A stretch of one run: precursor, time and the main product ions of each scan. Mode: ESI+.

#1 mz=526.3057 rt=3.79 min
strong (>30%): 89.0605 133.0862 144.0782 177.1134 188.1040 210.1140 221.1363 243.1506
medium (5-30%): 111.0728 115.0752 124.0775 166.0902 168.1165 170.0515 209.1077 219.1280 235.7959 283.1741 362.2241 363.2014 375.1927 393.2615 400.1345 493.2547 503.1457 505.9731 518.9762 520.6323 524.2720

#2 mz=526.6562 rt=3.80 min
strong (>30%): 89.0590 133.0857 177.1137 199.1249
medium (5-30%): 80.0535 111.0730 124.0812 144.0789 151.0648 155.0992 156.1034 164.1077 166.0874 168.1069 190.1234 203.1268 210.1180 213.7881 215.1298 221.1347 232.1289 251.8137 265.1569 267.1802 287.6825 288.1868 295.8415 301.8498 309.0704 333.1986 349.1768 437.2308 481.2617

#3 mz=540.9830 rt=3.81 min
strong (>30%): 89.0587 133.0855 166.0899 177.1135 215.1301
medium (5-30%): 102.0436 129.0575 134.0885 144.0743 197.1169 206.7873 210.1169 216.1297 218.0834 221.1160 221.1386 232.1282 254.1433 276.1644 279.8230 303.1799 347.2026 386.2144 468.2455 523.3109 527.9902 534.3245

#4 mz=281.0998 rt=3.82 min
strong (>30%): 281.1024
medium (5-30%): 89.0593 171.9342 195.0604 217.0109 219.2189 241.0978 260.0491

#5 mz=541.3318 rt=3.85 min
strong (>30%): 89.0584 133.0865 177.1129
medium (5-30%): 80.0571 83.0839 102.0676 103.0404 134.0896 144.0763 146.0931 147.0693 155.1011 156.1009 166.0916 175.0943 188.0974 189.1137 197.1152 199.1266 210.0674 212.1328 215.1247 216.1333 221.1396 232.1260 262.0285 265.1640 269.1285 277.1588 277.2165 283.1787 297.8726 303.1829 497.1402 523.3157 524.3134

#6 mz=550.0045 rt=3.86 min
strong (>30%): 89.0593 124.0833 133.0850 155.1029 177.1131
medium (5-30%): 79.0555 80.0547 99.9890 102.0686 103.0421 111.0761 144.0770 146.0925 166.0857 174.0731 175.1011 179.0580 179.1227 181.2212 187.0813 199.1284 221.1399 238.1460 243.1533 287.1702 294.0735 298.3075 300.8660 309.0284 327.1009 381.0072 393.2133 430.2480 449.2282 449.7558 550.0113

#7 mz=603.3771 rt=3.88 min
strong (>30%): 215.1278
medium (5-30%): 89.0581 115.0737 125.0953 177.1098 197.1200 232.1348 259.1559 260.1635 265.1501 287.1456 303.1810 309.1872 312.9860 391.2350 398.7766 529.3478 567.3304 585.3480 586.3400 586.3700 599.9982 601.3418 601.6741 603.3785
weak (<5%): 112.9881 144.0746 217.1407 239.1232 435.2585 448.1621 567.2798 583.3173 594.3439 600.3569 601.2574

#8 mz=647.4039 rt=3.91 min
strong (>30%): 215.1280
medium (5-30%): 125.0949 133.0862 177.1141 197.1217 216.1295 259.1545 303.1784 435.2742 611.3640 612.3674 629.3699 644.0156 647.4073
weak (<5%): 89.0580 97.0986 113.0611 221.1059 243.1507 253.8829 285.1684 304.1828 319.2161 347.2060 391.2358 444.2724 451.5367 480.3498 486.7076 552.1735 588.8495 630.3699 638.0419 644.2942 644.9932 645.1151

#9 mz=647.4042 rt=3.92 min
strong (>30%): 215.1287
medium (5-30%): 87.0427 89.0575 102.0682 116.0646 143.1064 145.0503 159.1037 197.1154 216.1062 216.1323 229.1792 232.1346 239.1182 241.1450 253.7915 259.1531 277.0953 285.1661 303.1879 342.1820 347.2071 480.2817 525.0780 606.9847 611.3607 612.3522 628.2925 629.3802 630.3759 632.2843 643.3846 644.0042 644.2399 645.0181 647.4066

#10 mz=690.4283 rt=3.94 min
strong (>30%): 215.1284 690.4354
medium (5-30%): 133.0850 216.1265 259.1533 303.1761 648.4805 673.4013
weak (<5%): 90.0527 109.0968 135.0746 165.0833 177.1140 186.1221 211.1426 215.0615 255.2219 260.1538 289.0766 302.0722 311.1829 341.2461 430.8390 519.0428 521.2215 539.1329 540.0236 546.8964 549.5751 573.3590 593.3054 656.3887 669.3163 674.4023 679.3425 687.7321

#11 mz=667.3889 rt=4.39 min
strong (>30%): 667.3917
medium (5-30%): 177.1105 189.0225 223.0618 511.0103 525.6118 645.0239
weak (<5%): 89.0621 101.0954 121.9908 149.0267 181.0967 183.1366 184.1725 247.0302 294.0590 319.1432 332.9275 374.2383 375.2054 395.1638 427.1782 439.1801 452.2492 461.9905 498.0184 517.1705 534.7750 601.9177 608.2319 621.9437 623.0053 641.9968 657.3636 665.3204 665.3788

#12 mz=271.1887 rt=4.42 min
strong (>30%): 271.1874
medium (5-30%): 127.8834 141.9346 151.0998 177.0325 188.8787 188.9260 233.0347 249.0375 260.0355 264.9133 269.1902

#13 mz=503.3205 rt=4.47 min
strong (>30%): 503.3195
medium (5-30%): 155.1040 195.1378 202.1663 219.1318 227.1248 261.1508 279.1621 289.1517 291.1885 313.0217 353.1329 363.0865 376.1537 389.0125 389.1979 460.1646 460.7829 477.8128 483.2904 487.3870 501.3369

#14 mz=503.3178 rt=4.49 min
strong (>30%): 503.3197
medium (5-30%): 83.0214 136.0089 136.1191 148.0851 154.0213 158.1042 195.0663 203.0016 219.0218 231.0297 236.9709 243.1162 243.1621 298.1418 331.1845 339.0686 339.9187 358.7874 378.0652 381.1899 386.1837 401.9029 414.7854 443.2785 444.2289 452.8319 459.0122 489.2871 496.0000 500.2843

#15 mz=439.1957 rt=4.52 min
strong (>30%): 439.1992
medium (5-30%): 93.0686 95.0513 104.9936 144.0910 151.0822 177.1278 209.0614 237.1483 243.1178 258.9040 259.1288 311.1214 319.1472 325.8882 339.2343 362.0305 379.0569 379.1672 381.1214 391.9457 395.1632 416.4272 416.9465 423.1545
weak (<5%): 294.9222

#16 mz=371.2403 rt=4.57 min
strong (>30%): 371.2418
medium (5-30%): 107.0864 111.0783 119.0874 145.8121 171.9497 173.0117 177.1266 180.9842 191.1413 207.0549 208.1432 214.0108 221.1530 237.1494 245.9397 289.9377 290.0002 302.1600 309.0401 329.1908 331.1829 331.9624 343.1468 348.0000 357.2962 369.2166

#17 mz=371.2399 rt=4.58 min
strong (>30%): 371.2389
medium (5-30%): 83.0098 83.0816 110.1060 153.1274 177.1316 184.9920 212.9108 228.9103 237.1496 281.2119 282.9941 311.9517 318.9943 329.1997 338.9931 348.0106 349.0029 357.0122 369.0277 369.1803 369.2312
weak (<5%): 119.0819 226.9379 296.9563 306.9237 314.9359 316.1761

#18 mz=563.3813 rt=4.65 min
strong (>30%): 563.3781
medium (5-30%): 133.0875 274.1104 561.3212
weak (<5%): 89.0569 102.0676 154.8895 162.1332 175.1460 187.1415 201.1299 207.1028 221.1375 222.8732 235.0158 243.1589 253.1411 268.1529 294.1611 305.1826 326.9830 330.1302 333.2185 366.7689 392.2287 395.1469 427.8521 436.0803 436.1887 485.9440 514.7907 519.2852 530.0388 540.9976 546.2804 547.3674

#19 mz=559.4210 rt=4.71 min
strong (>30%): 117.0893 122.0912 175.1316 203.0992 279.8151 541.3964
medium (5-30%): 89.0604 151.9444 193.1435 233.1766 249.0146 251.0804 258.2741 277.9749 283.2051 285.1971 291.2167 308.8745 313.1840 330.9478 336.2061 349.2627 384.1082 407.3013 483.3701 490.4369 495.0581 496.2044 511.0974 531.2990 542.4052 543.4022 556.2718 556.6188 557.2878 557.3373

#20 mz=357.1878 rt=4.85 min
strong (>30%): 357.1872
medium (5-30%): 313.1612 355.2426 355.2849
weak (<5%): 79.0537 121.0279 159.1206 169.0987 187.0569 195.1192 205.0764 213.0811 226.1867 227.0382 241.0161 275.1981 321.2264 350.0152

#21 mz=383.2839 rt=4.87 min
strong (>30%): 171.1383
medium (5-30%): 172.1405 365.2527
weak (<5%): 239.1500 366.2584 381.1885

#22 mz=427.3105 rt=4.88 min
strong (>30%): 171.1383
medium (5-30%): 172.1418 409.2779
weak (<5%): 177.1124 410.2834

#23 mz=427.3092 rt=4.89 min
strong (>30%): 171.1388
medium (5-30%): 172.1414 409.2791 410.2824
weak (<5%): 89.0596

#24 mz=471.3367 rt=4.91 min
strong (>30%): 171.1383
medium (5-30%): 172.1418 453.3050
weak (<5%): 89.0600 133.0853 454.3106 471.3366

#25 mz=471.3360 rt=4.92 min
strong (>30%): 171.1382
medium (5-30%): 172.1421 453.3066 454.3106
weak (<5%): 89.0600 133.0859 471.3353

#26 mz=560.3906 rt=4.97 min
strong (>30%): 171.1378 558.3840
medium (5-30%): 133.0858 172.1415 541.3600
weak (<5%): 89.0593 177.1119 303.2161 542.3625 560.3873

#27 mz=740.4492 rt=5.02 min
strong (>30%): 740.4491
medium (5-30%): 595.3345
weak (<5%): 172.1433 737.5017

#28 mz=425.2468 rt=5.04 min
strong (>30%): 171.1378 425.2439
medium (5-30%): 89.0588 133.0832 172.1437 237.0701 355.1209 363.1761 385.0923 422.7293 423.1996
weak (<5%): 107.0661 109.1023 127.1112 155.1017 166.0918 171.1119 178.1131 184.1560 221.1502 251.1548 282.0012 334.8412 337.1272 365.2174 369.0773 373.3597 390.2977 395.1382 405.9989 423.1278

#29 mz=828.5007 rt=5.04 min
strong (>30%): 828.4990
medium (5-30%): 133.0887 683.4094 715.3653 824.5412
weak (<5%): 171.1358 172.1193 173.1427 175.1508 230.1985 250.1384 335.1551 339.2487 339.7274 344.1370 373.1158 391.1423 412.1861 421.0005 439.3349 466.1896 521.3145 528.1719 558.7856 561.3429 572.1265 671.3125 681.2584 702.9088 723.4589 749.3904 753.0153 823.7858 825.5784 826.2469 826.7539

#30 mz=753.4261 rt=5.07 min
strong (>30%): 753.4293
medium (5-30%): 83.0493 93.0710 116.0891 143.0349 154.9899 215.1245 217.0753 217.1684 267.1615 318.1985 343.1364 345.1340 353.2491 356.2238 368.1742 370.3347 409.1492 462.1970 495.3355 525.3005 575.2097 595.2378 609.3511 615.2806 627.1660 672.1479 691.3986 695.4222 697.3268 706.2643 729.2639 748.3533 749.9231 751.3304 751.3958

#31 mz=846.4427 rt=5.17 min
strong (>30%): 119.0862 415.2111 416.2148 432.2385
medium (5-30%): 135.0793 147.0652 281.1399 433.2398 437.1915
weak (<5%): 111.0422 120.0862 129.0493 135.1139 136.0823 185.1217 263.1346 282.1414 284.1932 303.1242 365.1115 414.2955 416.1361 436.2588 510.7079 533.2920 567.9125 591.3561 688.2852 706.0144 708.4119 708.7643 755.3900 767.3542 827.5281 843.3699

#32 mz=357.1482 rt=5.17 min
strong (>30%): 357.1497
medium (5-30%): 107.0835 187.0070 201.0472 212.0707 259.1675 295.1772 305.2417 306.1711 309.0203 314.1705 332.1876 339.2423 355.2370

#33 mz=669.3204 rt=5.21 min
strong (>30%): 357.1467
medium (5-30%): 85.0646 172.1320 185.0909 278.0085 324.0758 355.1682 356.1367 358.1488 362.1673 375.1435 420.2369 472.1508 655.0454 666.3659
weak (<5%): 107.0847 169.1569 245.1881 275.1464 325.1972 340.2945 349.1723 354.2001 355.1192 357.1040 370.2076 376.1595 429.2253 437.0921 438.2003 487.2659 490.2585 512.3055 558.0134 606.3622 632.1889

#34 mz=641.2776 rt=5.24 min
strong (>30%): 639.3017 641.2834
medium (5-30%): 157.1019 175.1113 199.1473 200.1539 259.1657 260.1704 313.2729 461.2514 462.2107 521.2490 523.2444 581.2627
weak (<5%): 79.0535 133.0829 161.0955 177.1151 185.1560 187.1391 195.1394 265.1716 311.1400 311.2453 315.2721 323.2560 369.1653 399.1973 417.1867 424.7344 444.3080 544.0820 560.2727 578.0700 579.2578 605.3085

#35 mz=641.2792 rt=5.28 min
strong (>30%): 199.1493 579.2749 639.2982 641.2824
medium (5-30%): 107.0883 109.1032 117.0711 121.1014 130.0916 131.0900 133.1025 144.0962 149.1344 155.0668 157.0945 158.1069 169.0974 183.1365 191.0774 204.9251 258.1931 269.8301 320.1864 329.1668 331.1973 377.2491 459.2395 519.2665 520.2623 521.2357 521.2831 522.2504 579.1632 580.2824 581.2606 630.7897

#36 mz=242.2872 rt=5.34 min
strong (>30%): 242.2840
medium (5-30%): 81.0687 114.0786 120.0577 183.1727 202.8738 204.8787 230.1207

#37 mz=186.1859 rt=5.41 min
strong (>30%): 186.1869
medium (5-30%): 85.1008 86.1027 88.9900 93.0354 142.9656 148.9514 156.9702 181.9479

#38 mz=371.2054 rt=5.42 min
strong (>30%): 371.2043
weak (<5%): 100.0751 147.1155 152.0609 167.1392 168.0005 177.0243 179.1469 189.0396 217.1535 227.1443 233.1856 247.9316 254.9213 267.2650 268.2630 271.0923 282.0050 308.2334 336.2127 337.2712 337.3041 346.2083 347.2018 348.2170 348.7129 355.2592 365.9193 369.2641 369.3470

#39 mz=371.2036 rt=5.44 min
strong (>30%): 371.2038
weak (<5%): 83.0459 109.1010 121.0991 136.0178 149.0974 153.0534 160.9551 179.1752 191.1458 191.1793 199.1473 227.1345 232.9230 247.9332 268.0177 277.2184 281.9659 309.2037 311.9449 312.1485 325.9695 335.0207 338.4127 345.2013 346.1841 347.2122 348.7104 364.9594 365.2126

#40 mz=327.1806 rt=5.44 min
strong (>30%): 327.1774
medium (5-30%): 95.0840 105.0696 159.0148 167.1388 187.0192 196.0288 295.8600 318.2280
weak (<5%): 111.0818 123.1090 185.0297 191.1672 207.1369 247.2058 284.2848

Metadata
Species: Homo sapiens
Instrument: maXis impact HD
Study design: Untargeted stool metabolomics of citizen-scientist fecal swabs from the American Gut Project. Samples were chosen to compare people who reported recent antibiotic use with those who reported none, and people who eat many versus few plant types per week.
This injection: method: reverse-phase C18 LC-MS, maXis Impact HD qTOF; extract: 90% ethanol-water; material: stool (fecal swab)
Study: American Gut Phase 1 - Metabolomics
Tags: human, stool, fecal, metabolome
